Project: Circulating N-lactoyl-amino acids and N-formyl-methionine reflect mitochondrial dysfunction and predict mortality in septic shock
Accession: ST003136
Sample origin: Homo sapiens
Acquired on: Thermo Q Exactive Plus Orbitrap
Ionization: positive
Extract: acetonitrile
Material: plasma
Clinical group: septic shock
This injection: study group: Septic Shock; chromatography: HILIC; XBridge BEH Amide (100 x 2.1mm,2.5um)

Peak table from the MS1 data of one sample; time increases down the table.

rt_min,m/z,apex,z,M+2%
1.60,97.065,1.1e5,-,-
1.60,152.128,8.7e4,-,-
1.62,811.666,1.1e6,1,-
1.62,80.049,1.0e6,-,-
1.62,689.559,9.9e5,-,-
1.62,513.299,8.8e5,-,-
1.62,729.590,7.9e5,-,-
1.62,813.682,7.2e5,1,-
1.62,434.326,7.0e5,1,-
1.62,439.166,7.0e5,-,-
1.62,999.601,6.3e5,-,-
1.62,515.315,6.0e5,1,-
1.62,496.273,5.0e5,-,-
1.62,499.320,4.7e5,-,-
1.62,785.651,4.6e5,1,-
1.62,394.295,4.3e5,-,-
1.62,149.023,4.0e5,-,-
1.62,673.528,3.7e5,-,-
1.62,358.277,3.7e5,-,-
1.62,809.649,3.4e5,-,-
1.62,150.091,3.2e5,-,-
1.62,236.072,3.2e5,-,-
1.62,539.431,3.0e5,-,-
1.62,448.231,2.9e5,-,-
1.62,118.065,2.9e5,-,-
1.62,167.107,2.6e5,-,-
1.62,582.749,2.1e5,-,-
1.62,469.372,2.1e5,-,-
1.62,757.621,1.8e5,-,-
1.62,332.262,1.8e5,-,-
1.62,115.088,1.8e5,-,-
1.62,415.196,1.5e5,-,-
1.62,745.306,1.2e5,-,-
1.62,412.285,1.2e5,-,-
1.62,225.185,1.2e5,-,-
1.64,365.232,1.0e6,1,-
1.64,330.246,7.6e5,1,-
1.64,156.102,4.4e5,-,-
1.64,589.302,3.6e5,-,-
1.64,302.150,2.4e5,-,-
1.64,119.086,1.4e5,-,-
1.64,575.357,1.1e5,-,-
1.64,81.070,9.7e4,-,-
1.64,116.107,7.4e4,-,-
1.66,358.295,3.5e5,-,-
1.66,798.435,2.2e5,-,-
1.66,462.267,2.1e5,-,-
1.66,105.037,2.1e5,-,-
1.66,392.279,2.0e5,-,-
1.66,641.308,1.7e5,-,-
1.66,164.071,1.3e5,-,-
1.66,107.053,1.2e5,-,-
1.66,784.420,1.1e5,-,-
1.68,271.242,8.6e5,1,-
1.68,300.134,7.8e5,1,-
1.68,482.347,4.2e5,-,-
1.68,256.097,3.8e5,-,-
1.68,546.355,2.9e5,-,-
1.68,154.086,2.5e5,-,-
1.68,328.230,2.4e5,-,-
1.68,605.237,2.4e5,-,-
1.68,182.081,2.1e5,-,-
1.68,480.278,1.7e5,-,-
1.68,442.161,1.5e5,-,-
1.68,289.253,1.4e5,-,-
1.68,497.305,1.1e5,-,-
1.68,121.101,1.1e5,-,-
1.68,443.145,8.2e4,-,-
1.70,508.376,1.0e6,1,-
1.70,780.455,7.0e5,1,-
1.70,225.999,4.9e5,-,-
1.70,356.279,4.8e5,-,-
1.70,389.268,4.1e5,-,-
1.70,442.352,3.5e5,-,-
1.70,510.356,3.1e5,-,-
1.70,366.264,3.1e5,-,-
1.70,598.265,3.1e5,-,-
1.70,195.113,1.9e5,-,-
1.70,139.087,1.3e5,-,-
1.70,578.405,1.2e5,-,-
1.70,104.107,1.1e5,-,-
1.70,157.975,8.8e4,-,-
1.72,482.361,8.1e5,1,-
1.72,465.332,4.3e5,-,-
1.72,482.324,4.2e5,-,-
1.72,480.308,2.8e5,-,-
1.72,321.227,1.2e5,-,-
1.72,81.053,8.0e4,-,-
1.72,478.292,7.6e4,-,-
1.74,300.199,2.4e5,-,-
1.74,330.264,2.1e5,-,-
1.74,111.055,8.9e4,-,-
1.74,184.060,8.4e4,-,-
1.74,97.040,7.8e4,-,-
1.76,100.041,3.7e5,-,-
1.76,201.044,2.8e5,-,-
1.76,213.160,2.1e5,-,-
1.76,414.321,2.1e5,-,-
1.76,340.248,1.9e5,-,-
1.76,468.308,1.7e5,-,-
